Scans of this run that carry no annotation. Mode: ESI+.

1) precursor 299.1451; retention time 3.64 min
[123.0481, 0.68],[189.1093, 0.65],[211.9077, 0.79],[213.0311, 0.88],[223.1354, 0.65],[241.0533, 0.47],[262.1788, 0.82],[264.9041, 1.00],[283.1584, 0.62],[288.9312, 0.76]

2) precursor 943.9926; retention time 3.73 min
[209.0790, 0.13],[292.1287, 0.13],[312.1582, 0.17],[316.1185, 0.13],[419.1015, 0.24],[468.0293, 0.14],[482.7440, 0.15],[598.2798, 0.18],[842.0330, 0.14],[944.0024, 1.00]

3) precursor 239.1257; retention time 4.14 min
[140.9862, 0.14],[182.9386, 0.18],[184.8994, 0.14],[193.0903, 0.17],[195.0294, 0.17],[203.1100, 0.23],[211.1028, 0.21],[223.1356, 0.27],[239.1246, 1.00]

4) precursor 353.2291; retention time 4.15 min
[79.0523, 0.17],[151.1119, 0.14],[174.1156, 0.13],[259.0826, 0.11],[322.9604, 0.11],[345.1900, 0.13],[351.1391, 0.16],[351.2159, 0.11],[351.2548, 0.12],[353.2330, 1.00]

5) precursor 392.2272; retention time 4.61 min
[113.0593, 1.00],[114.0610, 0.25],[280.1373, 0.30],[293.1749, 0.19],[315.8568, 0.22],[355.2113, 0.22],[357.8510, 0.21],[370.8778, 0.19],[375.2010, 0.37],[383.3611, 0.21]

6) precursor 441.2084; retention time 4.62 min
[267.9110, 0.08],[283.0781, 0.06],[295.1354, 0.07],[341.8242, 0.08],[367.1861, 0.08],[380.2248, 0.08],[432.9579, 0.10],[435.8343, 0.08],[439.2695, 0.07],[441.2088, 1.00]

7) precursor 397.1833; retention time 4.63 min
[99.0443, 0.10],[193.0130, 0.12],[209.1198, 0.12],[275.1238, 0.10],[295.8306, 0.10],[298.0716, 0.10],[329.3701, 0.10],[354.1953, 0.10],[357.1436, 0.13],[397.1837, 1.00]

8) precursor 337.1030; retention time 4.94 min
[209.0876, 0.09],[216.8879, 0.31],[255.8456, 0.15],[277.0423, 0.21],[284.8799, 0.25],[325.8908, 0.18],[329.1019, 0.21],[330.0130, 0.21],[335.2202, 0.39],[337.1058, 1.00]

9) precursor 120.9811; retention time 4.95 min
[84.9511, 0.27],[85.9645, 0.28],[102.9712, 1.00],[120.9824, 0.39]

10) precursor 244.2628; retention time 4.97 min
[81.0747, 0.23],[101.0459, 0.30],[151.0996, 0.14],[226.2457, 0.19],[229.0882, 0.25],[233.9363, 0.27],[244.2597, 1.00]

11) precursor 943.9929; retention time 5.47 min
[243.1573, 0.17],[572.8515, 0.14],[701.0846, 0.18],[771.6021, 0.16],[824.5745, 0.16],[864.0947, 0.18],[891.9404, 0.16],[899.9996, 0.16],[941.5970, 0.15],[943.9877, 1.00]

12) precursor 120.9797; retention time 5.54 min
[82.0224, 0.28],[84.9614, 1.00],[120.9780, 0.22]

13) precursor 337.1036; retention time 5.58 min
[187.0691, 0.15],[211.0648, 0.24],[219.0578, 0.25],[277.0723, 0.18],[287.8997, 0.22],[312.9258, 0.27],[317.1355, 0.16],[319.0962, 0.23],[335.2250, 0.16],[337.1053, 1.00]

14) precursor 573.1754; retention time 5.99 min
[124.0842, 0.16],[192.1119, 0.16],[204.0419, 0.16],[245.1381, 0.15],[456.8314, 0.17],[481.2100, 0.17],[508.3977, 0.16],[512.5101, 0.18],[571.3480, 0.18],[573.1744, 1.00]

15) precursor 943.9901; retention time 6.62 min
[127.0812, 0.20],[141.0783, 0.25],[171.1511, 0.21],[231.0185, 0.24],[297.1674, 0.19],[752.3950, 0.23],[835.0554, 0.21],[867.6987, 0.20],[907.3871, 0.22],[943.9847, 1.00]

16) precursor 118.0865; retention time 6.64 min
[100.0175, 0.27],[100.9958, 0.27],[118.0882, 1.00]

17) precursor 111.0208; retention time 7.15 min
[92.9493, 0.63],[93.0434, 0.65],[109.0165, 1.00]

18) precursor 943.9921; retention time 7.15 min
[157.1167, 0.19],[226.9593, 0.25],[481.2444, 0.21],[533.1959, 0.20],[648.6715, 0.26],[684.3230, 0.18],[787.1019, 0.21],[856.0175, 0.26],[932.6598, 0.23],[943.9959, 1.00]

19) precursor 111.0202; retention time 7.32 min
[88.0243, 1.00],[89.0023, 0.57],[109.0371, 0.68]

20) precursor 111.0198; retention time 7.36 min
[88.0226, 0.69],[106.0183, 1.00],[109.0186, 0.76]

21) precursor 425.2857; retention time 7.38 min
[95.0869, 0.18],[109.0685, 0.26],[155.1410, 0.21],[257.1567, 0.14],[281.1680, 0.24],[293.0077, 0.22],[365.1357, 0.21],[381.9545, 0.18],[399.4147, 0.20],[425.2872, 1.00]

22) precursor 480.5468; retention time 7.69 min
[153.0251, 0.27],[258.9579, 0.17],[302.1732, 0.04],[315.2837, 0.09],[318.0515, 0.17],[326.2761, 0.13],[435.4352, 0.04],[445.5456, 0.14],[478.3310, 0.21],[480.5502, 1.00]

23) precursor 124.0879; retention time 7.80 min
[95.9413, 0.05],[124.0866, 1.00]

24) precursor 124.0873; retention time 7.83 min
[93.9544, 0.12],[124.0870, 1.00]

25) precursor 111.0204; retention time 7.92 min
[110.0711, 0.86],[110.9588, 1.00],[111.0563, 0.89],[111.0763, 0.89],[111.0933, 0.96]

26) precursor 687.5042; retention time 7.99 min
[117.0932, 0.29],[175.1286, 0.24],[233.8600, 0.19],[267.1970, 0.26],[271.1471, 0.23],[455.7965, 0.23],[473.3256, 0.20],[666.5237, 0.26],[684.5305, 0.20],[687.5034, 1.00]

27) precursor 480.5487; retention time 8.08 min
[115.1107, 0.10],[117.0913, 0.05],[137.1255, 0.10],[155.1833, 0.15],[162.9055, 0.05],[226.0902, 0.03],[229.1699, 0.10],[245.0305, 0.12],[480.5503, 1.00]

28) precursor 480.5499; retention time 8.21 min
[82.9395, 0.15],[181.0687, 0.21],[310.8405, 0.09],[456.9207, 0.09],[480.5549, 1.00]

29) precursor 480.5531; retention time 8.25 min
[117.9613, 0.17],[396.7765, 0.25],[459.1881, 0.15],[478.3875, 0.29],[480.5509, 1.00]

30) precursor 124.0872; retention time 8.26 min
[123.0923, 0.39],[123.9634, 0.20],[124.0331, 0.15],[124.0858, 1.00]

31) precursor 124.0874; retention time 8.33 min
[78.5326, 0.04],[124.0877, 1.00]

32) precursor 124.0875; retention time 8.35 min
[123.9643, 0.11],[124.0344, 0.20],[124.0880, 1.00],[124.1218, 0.05]

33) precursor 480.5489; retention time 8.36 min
[82.9485, 0.21],[107.0686, 0.13],[283.2656, 0.15],[324.8135, 0.15],[339.2662, 0.08],[340.8711, 0.19],[364.8199, 0.12],[465.2289, 0.28],[478.8665, 0.15],[480.5518, 1.00]

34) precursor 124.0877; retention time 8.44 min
[123.0971, 0.16],[124.0376, 0.13],[124.0871, 1.00]

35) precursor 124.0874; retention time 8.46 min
[123.0857, 0.15],[123.1255, 0.19],[124.0376, 0.30],[124.0873, 1.00]

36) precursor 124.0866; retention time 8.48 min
[97.6635, 0.02],[124.0870, 1.00]

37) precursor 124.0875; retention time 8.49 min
[83.0571, 0.10],[124.0861, 1.00]

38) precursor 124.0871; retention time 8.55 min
[123.0678, 0.11],[123.0944, 0.15],[123.9731, 0.15],[124.0418, 0.15],[124.0869, 1.00]

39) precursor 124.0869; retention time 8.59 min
[86.7511, 0.12],[124.0870, 1.00]

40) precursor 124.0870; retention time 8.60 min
[84.0459, 0.13],[124.0875, 1.00]

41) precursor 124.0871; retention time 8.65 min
[123.0932, 0.12],[124.0397, 0.17],[124.0875, 1.00],[124.2239, 0.06]

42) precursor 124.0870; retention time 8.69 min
[123.0919, 0.14],[124.0281, 0.09],[124.0865, 1.00],[124.3369, 0.03]

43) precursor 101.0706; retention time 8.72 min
[100.0796, 0.21],[101.0722, 1.00],[101.0902, 0.17]

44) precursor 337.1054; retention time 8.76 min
[189.0875, 0.05],[251.1122, 0.17],[311.1178, 0.25],[335.1786, 0.15],[337.1051, 1.00]

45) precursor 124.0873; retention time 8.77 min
[107.0563, 0.08],[124.0871, 1.00]

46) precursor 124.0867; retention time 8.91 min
[108.0767, 0.10],[124.0873, 1.00]

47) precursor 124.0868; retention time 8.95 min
[123.0920, 0.15],[123.9641, 0.05],[124.0416, 0.09],[124.0871, 1.00],[124.1260, 0.09]

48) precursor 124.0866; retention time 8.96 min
[118.9344, 0.02],[124.0878, 1.00]

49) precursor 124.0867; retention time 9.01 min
[107.0604, 0.06],[124.0869, 1.00]

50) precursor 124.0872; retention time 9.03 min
[123.0910, 0.14],[124.0396, 0.05],[124.0873, 1.00],[124.1505, 0.06]

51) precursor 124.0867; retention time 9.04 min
[123.0878, 0.07],[124.0370, 0.08],[124.0605, 0.17],[124.0861, 1.00],[124.1114, 0.06]

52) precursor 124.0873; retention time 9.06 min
[106.7494, 0.02],[124.0873, 1.00]

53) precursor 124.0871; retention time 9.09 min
[83.0606, 0.09],[124.0857, 1.00]

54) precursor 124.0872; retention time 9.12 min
[123.0902, 0.22],[124.0412, 0.11],[124.0865, 1.00],[124.1442, 0.04],[124.1597, 0.04]

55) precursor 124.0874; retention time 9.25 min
[123.0908, 0.18],[123.9663, 0.08],[124.0350, 0.07],[124.0861, 1.00],[124.1090, 0.11],[124.1348, 0.10]

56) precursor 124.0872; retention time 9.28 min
[123.0081, 0.04],[123.0523, 0.06],[123.0923, 0.16],[124.0551, 0.08],[124.0869, 1.00],[124.1127, 0.09]

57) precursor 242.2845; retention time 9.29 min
[90.9822, 0.22],[242.2847, 1.00]

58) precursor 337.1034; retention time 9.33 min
[151.1509, 0.74],[190.9016, 1.00],[271.0619, 0.49],[335.1844, 0.49]

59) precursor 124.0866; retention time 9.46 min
[107.9419, 0.02],[124.0872, 1.00]

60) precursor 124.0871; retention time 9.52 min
[123.0909, 0.11],[123.9683, 0.06],[124.0415, 0.08],[124.0872, 1.00]

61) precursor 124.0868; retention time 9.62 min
[123.0912, 0.17],[124.0874, 1.00],[124.1283, 0.16]

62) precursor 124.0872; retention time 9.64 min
[123.0589, 0.09],[123.0947, 0.18],[124.0867, 1.00],[124.1127, 0.08]

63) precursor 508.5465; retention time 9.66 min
[89.0587, 0.18],[254.2437, 0.14],[254.2837, 0.15],[256.2560, 0.17],[282.2271, 0.20],[282.2672, 0.15],[335.1771, 0.15],[469.3785, 0.15],[470.3969, 0.17],[508.5460, 1.00]

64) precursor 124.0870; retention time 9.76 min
[123.0896, 0.20],[124.0385, 0.29],[124.0877, 1.00],[124.1171, 0.10]

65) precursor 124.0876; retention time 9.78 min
[123.0501, 0.09],[123.0930, 0.31],[124.0284, 0.13],[124.0462, 0.11],[124.0873, 1.00]

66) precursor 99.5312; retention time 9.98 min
[77.9971, 0.14],[79.0166, 0.70],[87.0036, 0.17],[88.0066, 0.26],[88.0242, 0.51],[89.0018, 0.16],[91.0099, 0.14],[91.0280, 0.35],[96.9981, 0.21],[97.0284, 1.00]

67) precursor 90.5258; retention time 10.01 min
[76.1299, 0.39],[79.0222, 0.19],[88.0229, 1.00],[88.2899, 0.09],[88.5240, 0.44],[90.5270, 0.27]

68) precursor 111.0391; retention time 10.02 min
[79.0186, 0.52],[87.0063, 0.49],[87.9945, 0.47],[88.0231, 0.96],[92.0262, 0.48],[97.0262, 1.00],[98.9629, 0.51],[99.0116, 0.85],[100.0097, 0.55],[100.0236, 0.48]

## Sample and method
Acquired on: maXis
Method: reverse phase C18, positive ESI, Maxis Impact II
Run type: blank
Project: Lululemon clothes study
Tags: clothes, beauty
Repository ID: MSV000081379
